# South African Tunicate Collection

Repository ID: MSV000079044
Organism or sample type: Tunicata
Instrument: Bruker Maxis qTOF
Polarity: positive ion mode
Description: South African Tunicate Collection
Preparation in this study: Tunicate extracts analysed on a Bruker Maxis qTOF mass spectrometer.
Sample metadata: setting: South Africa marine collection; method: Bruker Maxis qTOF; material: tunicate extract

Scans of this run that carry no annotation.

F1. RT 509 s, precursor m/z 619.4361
619.435	999
617.534	29
617.465	29
608.931	44
593.221	27
589.594	42
558.275	43
517.553	42
435.358	42
413.272	27
407.710	49
391.220	31
357.231	35
347.252	31
338.098	30
337.102	80
333.161	67
332.259	37
321.245	57
319.232	33
312.261	32
311.260	113
307.264	61
297.240	133
223.207	32
211.060	30
189.122	54
184.075	143
121.106	30

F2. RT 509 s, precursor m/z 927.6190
927.623	999
925.528	66
924.012	90
923.041	103
923.000	89
867.965	83
827.444	64
650.424	72
557.861	95
493.288	73
490.234	109
454.208	62
401.182	126
386.169	62
365.210	59
230.163	78
204.085	54
184.074	216
161.090	85
95.055	103

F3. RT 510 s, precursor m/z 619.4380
619.438	999
617.902	38
617.473	37
617.337	35
617.235	41
614.371	35
603.599	36
601.421	25
589.366	23
584.358	26
559.333	43
483.804	35
480.172	36
399.225	35
362.238	24
351.211	24
345.265	40
341.701	37
341.224	26
338.110	31
337.102	120
333.167	72
329.240	47
321.240	47
311.253	129
214.121	39
199.043	35
185.079	47
184.073	149
174.086	43
156.129	35
111.115	23
107.088	37

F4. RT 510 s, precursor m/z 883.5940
883.590	999
881.573	52
881.423	80
880.626	79
879.635	112
699.436	85
624.036	83
557.725	76
513.323	81
511.297	73
462.301	67
433.304	53
430.285	86
425.201	76
417.304	50
354.120	74
305.145	73
217.196	64
185.074	61
184.073	294

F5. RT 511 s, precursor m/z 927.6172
927.619	999
925.663	42
925.541	43
924.674	51
924.568	67
924.510	57
924.013	65
923.677	83
923.004	87
895.498	44
731.386	39
717.950	61
699.481	79
689.368	61
615.311	43
489.328	49
485.319	92
484.309	43
483.301	102
471.310	40
465.304	41
359.252	43
296.117	95
261.125	49
184.075	125

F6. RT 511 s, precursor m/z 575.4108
575.414	999
573.374	42
572.482	38
572.288	45
526.879	45
466.340	46
446.220	34
422.350	34
416.344	34
409.765	45
355.198	35
349.280	78
349.245	44
339.283	45
337.098	32
323.223	30
313.254	31
312.261	45
311.255	138
297.242	99
289.280	63
287.200	31
269.287	31
267.284	49
184.069	68
167.064	47
117.078	45

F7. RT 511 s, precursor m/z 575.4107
575.412	999
573.423	29
573.308	76
572.442	39
572.366	29
565.354	33
564.827	40
535.345	28
464.555	49
462.261	44
437.227	45
415.826	46
366.161	26
337.103	64
311.257	155
297.241	28
295.193	49
294.280	31
269.286	27
261.157	38
261.122	42
249.141	40
237.971	44
219.156	40
184.072	46
175.113	36
145.057	39
135.084	29

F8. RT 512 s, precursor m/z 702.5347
702.535	999
700.540	224
699.533	181
690.831	131
685.397	95
659.481	136
646.279	129
514.869	140
507.217	129
504.305	104
503.304	253
448.265	106
443.251	140
441.253	136
435.320	147
419.228	122
417.226	172
415.249	90
413.264	160
388.242	145
361.227	88
355.277	158
352.230	108
312.129	140
311.253	147
300.198	95
272.163	129
253.075	88
235.211	129
224.206	108
184.074	911
166.088	118
162.117	142
135.085	133
133.083	269
128.064	104

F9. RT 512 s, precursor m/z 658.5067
658.509	999
656.432	95
656.371	249
655.481	130
655.426	256
644.405	228
639.340	105
585.800	154
491.298	144
481.246	102
460.278	98
459.279	400
442.282	133
438.183	98
420.148	149
417.333	102
405.801	147
399.332	165
368.231	114
359.210	126
355.281	112
338.105	119
336.260	151
333.172	109
327.071	154
311.255	179
279.090	144
253.137	137
223.205	184
221.135	140
190.158	112
184.073	396
163.196	105
160.082	172
140.062	114
90.063	135

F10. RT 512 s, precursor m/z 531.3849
531.384	999
529.320	69
529.275	48
529.167	45
528.538	45
516.340	43
499.313	54
464.221	57
423.689	52
421.260	43
419.328	46
413.240	60
390.260	56
337.103	55
322.309	55
312.259	99
311.253	253
310.272	39
309.276	50
309.233	55
308.272	55
307.261	89
305.204	56
300.242	42
297.242	79
295.279	53
295.186	38
294.278	48
247.192	83
245.188	36
223.205	48
223.095	79
210.127	58
184.073	94
162.090	44
153.072	61

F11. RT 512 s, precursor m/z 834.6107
834.606	783
832.923	208
832.550	324
830.530	192
820.641	296
817.602	200
817.557	252
751.497	244
565.540	236
549.294	256
533.186	212
490.128	236
443.307	252
417.303	228
407.231	180
391.324	184
379.313	256
261.219	352
258.148	244
210.188	328
201.124	228
184.074	999
177.118	160
168.084	532
167.015	228
129.057	228

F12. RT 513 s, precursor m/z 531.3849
531.386	999
529.397	43
529.353	39
494.329	67
489.279	53
486.875	59
420.800	52
411.211	60
393.356	41
386.320	44
383.328	43
375.768	55
312.256	90
311.255	481
309.274	154
307.268	59
297.234	101
295.274	40
294.288	39
287.163	47
281.229	35
277.169	36
250.181	52
245.215	46
223.204	108
119.087	44

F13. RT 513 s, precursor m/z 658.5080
658.511	999
656.308	202
655.451	296
654.418	169
642.484	228
641.850	153
586.281	185
579.359	169
552.379	185
524.257	192
507.786	189
460.290	130
459.278	670
389.260	205
388.246	250
371.228	195
369.238	137
361.167	124
356.292	150
355.273	130
353.263	215
349.231	137
327.240	195
311.253	378
302.170	195
295.280	150
293.682	192
283.177	172
256.262	153
221.139	250
206.087	205
184.071	524
133.089	290
133.063	202
93.070	156

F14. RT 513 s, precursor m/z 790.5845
790.585	999
788.593	81
788.467	110
786.570	96
786.438	92
774.567	127
773.568	133
771.346	98
759.041	85
736.568	83
732.427	110
640.946	137
620.583	119
610.498	92
607.541	142
603.474	79
543.311	121
521.219	81
483.253	85
481.327	171
472.334	98
468.289	92
436.224	81
389.256	87
380.179	83
337.105	98
185.087	96
184.074	999
178.097	108
177.117	119
168.081	262
151.200	135
133.093	79

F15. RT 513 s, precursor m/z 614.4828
614.482	999
612.471	290
611.345	199
608.371	330
597.987	231
597.461	382
549.354	227
546.287	227
526.803	211
526.263	310
416.253	406
415.252	760
406.254	203
393.200	231
371.224	302
345.282	219
337.106	498
333.167	386
329.236	318
328.225	199
317.182	247
313.265	314
312.259	454
311.251	545
309.196	167
301.135	159
297.244	195
294.228	235
271.202	163
258.113	255
238.020	299
237.183	271
235.169	243
185.087	267
184.073	275
177.109	151

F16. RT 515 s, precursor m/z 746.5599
746.561	999
744.554	74
731.536	84
729.524	297
713.576	114
616.112	111
612.986	137
604.287	114
563.540	72
554.367	109
550.317	101
481.281	72
462.276	90
461.270	84
455.294	86
442.277	120
437.297	92
432.274	93
392.301	84
390.739	111
384.272	126
355.281	212
337.105	84
331.212	74
327.269	109
314.301	80
311.257	101
270.133	109
264.200	74
244.162	153
190.086	141
184.073	591
177.111	88
113.097	187

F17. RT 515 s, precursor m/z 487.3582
487.358	999
484.327	28
481.798	43
478.873	43
471.279	37
465.327	49
449.242	30
437.300	31
425.293	33
408.357	38
393.164	43
372.765	48
372.319	46
363.259	38
337.198	44
309.180	31
267.191	75
245.192	36
240.145	50
239.200	35
223.205	53
202.050	44
190.157	44
184.070	66
171.121	34
163.042	30
152.107	51
145.096	45
140.997	44
117.072	46
109.104	32
105.072	38

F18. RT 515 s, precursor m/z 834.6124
834.610	999
832.525	218
831.134	250
818.595	125
817.590	145
815.587	190
749.374	190
665.557	186
569.324	129
538.295	145
509.236	122
487.320	129
472.242	190
472.178	202
463.321	196
459.353	193
457.226	129
403.362	125
387.228	161
365.258	206
311.253	138
309.179	145
273.125	183
226.089	167
184.075	845
173.134	157
137.135	193
126.063	218
124.996	183
98.984	183

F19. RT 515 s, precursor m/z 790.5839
790.584	841
788.523	79
788.434	81
779.915	76
775.549	82
774.543	82
773.552	110
578.023	88
539.297	69
516.300	96
507.274	60
479.318	106
469.278	90
461.250	70
423.226	70
397.226	91
376.255	90
311.256	61
279.143	96
244.196	100
233.132	64
186.077	64
185.076	122
184.074	999
177.115	61
175.137	102
168.077	60
150.073	110
143.088	87
137.135	97
133.079	81
127.152	70

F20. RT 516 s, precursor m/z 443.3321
443.333	999
441.317	70
441.254	68
427.254	94
423.289	60
413.278	50
387.217	56
381.319	93
379.294	61
330.268	76
330.230	69
327.806	80
326.255	74
317.252	74
317.209	55
279.200	68
271.090	51
260.135	49
253.164	69
247.158	69
242.182	54
241.117	69
233.125	66
224.215	68
223.208	314
211.207	69
209.158	56
204.112	60
199.108	55
187.068	72
184.078	66
166.094	69
157.081	45
135.117	60
109.099	62

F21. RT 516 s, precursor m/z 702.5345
702.536	999
700.529	126
700.428	90
699.545	148
699.434	85
699.378	150
691.354	90
685.506	192
647.468	93
612.362	107
555.445	90
512.125	94
435.715	98
419.323	74
415.313	83
414.295	88
413.273	90
413.229	214
388.243	75
378.313	69
359.349	94
355.287	101
352.192	90
337.109	93
333.163	168
325.272	82
311.258	359
252.243	91
239.145	90
211.111	102
206.076	94
185.076	90
184.075	584
166.066	75
133.086	272
104.117	101

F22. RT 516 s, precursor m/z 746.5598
746.556	999
743.811	105
738.121	112
732.399	104
730.551	105
730.361	171
729.538	109
728.481	166
663.568	102
663.484	71
651.355	98
619.370	100
615.782	98
547.335	72
543.386	141
481.287	74
466.289	147
461.297	81
455.351	114
455.259	81
436.274	86
431.262	74
419.242	74
377.249	79
347.279	78
337.109	76
325.275	79
311.255	154
271.265	131
223.201	90
184.073	374
162.137	105
133.089	212
117.087	85

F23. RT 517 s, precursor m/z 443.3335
443.335	999
441.345	49
441.306	64
441.256	60
440.361	73
431.330	47
427.320	50
425.348	62
418.336	57
397.310	41
384.803	50
367.156	44
337.735	48
316.202	55
298.195	49
261.126	46
237.214	59
227.106	67
223.206	230
221.149	42
221.123	49
209.114	64
199.149	72
185.911	49
185.138	86
184.072	72
169.096	67
159.119	76
159.079	67
157.108	58
147.119	82
135.120	42
125.097	64
123.051	49
117.069	52
116.065	49

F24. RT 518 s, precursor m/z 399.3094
399.308	999
397.272	110
397.235	62
396.227	69
382.368	93
382.312	72
381.308	92
381.243	76
380.335	104
371.208	107
363.297	137
328.231	86
300.295	55
291.241	87
287.169	89
272.104	80
213.157	82
193.193	58
184.077	62
157.102	93
133.101	61
95.084	107

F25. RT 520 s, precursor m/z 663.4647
663.466	999
661.500	10
661.336	5
660.522	9
656.889	7
643.480	8
620.182	7
614.440	9
578.406	7
501.866	7
494.236	8
457.436	6
439.278	5
402.111	7
389.255	8
388.249	29
377.254	5
373.273	6
366.133	9
357.312	7
347.249	12
343.270	6
337.108	10
331.214	8
312.264	8
311.263	6
311.223	6
276.122	6
258.185	6
184.073	101
160.079	6
125.002	13
113.099	6

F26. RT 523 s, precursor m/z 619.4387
619.438	999
617.492	9
616.505	15
616.383	12
605.652	10
600.329	8
588.310	7
532.351	10
517.354	12
473.739	10
473.228	13
465.271	11
463.257	10
359.104	10
347.263	13
337.106	27
334.164	11
333.281	7
333.164	40
312.266	20
311.255	69
309.205	11
199.068	11
185.075	8
184.074	74
162.079	10
160.091	9
119.092	11

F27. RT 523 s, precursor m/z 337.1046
337.103	999
335.260	69
335.178	92
335.116	70
321.274	130
320.296	87
320.259	62
319.256	87
318.284	115
317.280	136
317.070	59
304.737	52
277.213	146
265.182	51
237.150	72
181.115	63

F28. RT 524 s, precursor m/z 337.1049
337.107	999
335.232	62
335.184	135
334.324	58
321.282	125
320.290	74
319.275	65
308.268	91
298.318	80
265.163	95
211.071	117
177.118	84
162.132	56
151.115	81
106.065	79
95.045	85

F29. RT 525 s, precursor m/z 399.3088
399.307	999
397.307	169
397.246	56
386.224	47
381.316	31
380.308	59
379.297	146
371.201	70
364.252	37
363.299	45
359.269	30
356.275	61
351.270	67
351.225	39
341.708	42
330.155	29
321.262	34
287.200	53
287.071	29
279.193	47
256.228	42
238.161	42
224.160	42
219.218	37
210.100	29
207.113	45
199.152	39
195.212	42
187.113	30
186.056	28
181.105	31
175.143	41
168.088	41
161.094	29
161.014	39
123.116	51

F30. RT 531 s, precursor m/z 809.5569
809.554	549
807.659	133
806.578	64
806.520	39
790.556	46
741.858	58
689.524	54
678.402	38
642.437	62
636.678	56
578.056	57
523.306	78
495.307	42
482.338	49
481.282	40
467.380	56
438.250	59
417.243	47
407.270	49
394.237	39
356.286	62
355.283	60
355.230	40
354.202	57
341.309	53
320.273	70
307.121	38
304.177	50
274.741	57
267.179	56
220.748	49
202.087	63
185.075	70
184.144	57
184.073	999
135.079	87

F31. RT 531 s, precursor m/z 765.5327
765.532	999
763.545	83
763.503	63
761.957	57
761.599	133
750.462	60
738.883	57
576.360	79
546.328	110
542.875	92
525.291	78
513.392	63
510.331	59
477.210	68
465.370	79
454.303	168
453.266	125
451.303	79
433.260	88
420.296	77
417.346	79
403.317	78
383.305	79
382.247	114
378.305	78
374.314	101
365.129	63
357.277	59
355.271	96
333.169	108
206.082	85
185.076	93
184.074	382
168.080	163
135.115	70
121.104	74

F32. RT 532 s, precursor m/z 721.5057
721.504	999
719.513	124
719.467	117
719.402	74
718.536	79
718.466	65
714.412	65
714.362	83
707.433	61
703.330	74
697.464	82
565.355	82
540.431	82
469.278	57
467.302	85
447.332	62
446.280	96
431.290	54
418.216	57
413.227	147
393.273	56
373.756	85
355.282	56
325.264	81
295.175	110
247.148	85
184.073	540
149.134	88
140.116	79
95.088	76

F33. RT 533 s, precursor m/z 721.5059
721.507	999
719.499	77
718.583	59
718.519	46
718.350	46
717.555	51
704.045	67
657.929	80
645.346	54
579.295	71
577.528	46
577.430	68
511.316	48
508.320	74
493.670	67
487.311	58
463.328	48
444.707	71
435.260	54
413.212	55
377.143	68
355.272	73
341.205	77
337.114	53
333.275	61
311.250	60
305.141	68
295.180	55
238.191	70
220.135	81
184.074	274
141.062	45
125.001	74
110.057	68

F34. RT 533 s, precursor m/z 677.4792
677.479	999
675.578	56
675.493	76
675.413	53
675.233	60
674.489	67
674.382	64
668.408	56
662.349	52
531.779	70
510.310	34
497.429	34
445.296	50
439.316	39
438.267	65
406.174	38
397.285	44
395.977	53
355.293	34
347.260	46
347.208	74
339.225	37
337.103	138
333.155	64
311.253	66
257.235	41
257.100	52
237.222	69
218.153	66
207.126	41
188.155	63
186.081	74
184.074	238
168.065	55
167.089	54
151.161	52

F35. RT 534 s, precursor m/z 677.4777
677.479	999
675.902	39
675.405	51
674.436	49
674.365	30
657.453	43
656.910	54
610.388	37
502.824	50
449.313	32
447.761	46
442.332	42
441.300	58
438.776	48
427.303	38
412.244	47
397.322	40
391.189	31
387.162	54
373.268	58
370.187	34
365.138	35
363.258	54
361.223	54
354.229	40
337.105	105
333.170	56
311.255	69
256.194	50
237.220	55
236.161	36
184.111	44
184.073	327
73.103	53

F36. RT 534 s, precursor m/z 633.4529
633.453	999
631.888	57
631.475	56
630.403	79
627.356	62
616.487	57
612.270	67
603.755	68
599.437	60
529.791	69
529.345	63
517.866	69
516.370	48
503.327	47
477.236	53
444.305	45
437.298	91
414.319	89
410.264	68
395.230	59
367.138	105
365.140	75
356.185	71
347.259	99
337.100	51
335.177	69
312.268	69
311.256	126
301.156	72
285.234	77
218.163	56
184.071	298
123.116	54
121.064	54

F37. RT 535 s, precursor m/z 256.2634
256.264	999
254.221	188
241.225	71
237.220	90
236.205	119
213.129	62
209.119	76
201.132	52
197.124	66
187.150	54
171.115	50
171.030	72
161.095	72
157.107	52
151.169	72
149.173	79
149.139	75
142.078	84
140.123	77
133.108	84
109.069	69
88.079	84

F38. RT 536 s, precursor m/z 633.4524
633.453	999
631.498	61
631.418	73
630.440	61
595.454	44
595.395	93
569.491	67
517.346	60
458.655	65
438.347	67
416.804	65
404.760	67
397.285	64
365.190	46
365.144	73
358.360	46
345.267	53
337.112	46
335.265	44
334.142	45
333.161	54
319.220	99
311.259	49
301.139	50
284.145	65
275.197	64
253.181	67
245.111	126
237.225	60
184.073	184
166.083	75
131.087	47

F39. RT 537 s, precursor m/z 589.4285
589.428	999
587.550	42
587.277	43
560.349	62
548.912	55
473.795	54
467.771	57
445.227	53
410.288	54
370.224	40
355.269	45
353.264	67
353.189	61
351.175	45
337.304	37
337.100	35
333.152	38
317.174	45
312.261	35
311.253	54
291.233	53
275.170	56
242.183	80
239.141	42
237.218	79
229.133	54
184.074	127
172.077	52

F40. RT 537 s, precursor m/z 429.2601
429.259	320
427.326	135
427.245	999
426.315	63
414.375	75
412.394	89
411.334	73
410.391	71
409.169	57
408.794	47
385.230	47
351.248	65
300.283	74
297.222	50
286.232	52
277.211	53
275.160	60
267.111	68
245.114	60
209.190	42
197.225	52
196.127	57
189.160	60
189.022	50
173.131	75
167.104	47
163.153	47
162.091	59
161.097	79
155.109	60
145.101	85
143.093	59
134.097	87
133.096	52
131.085	83
129.069	110
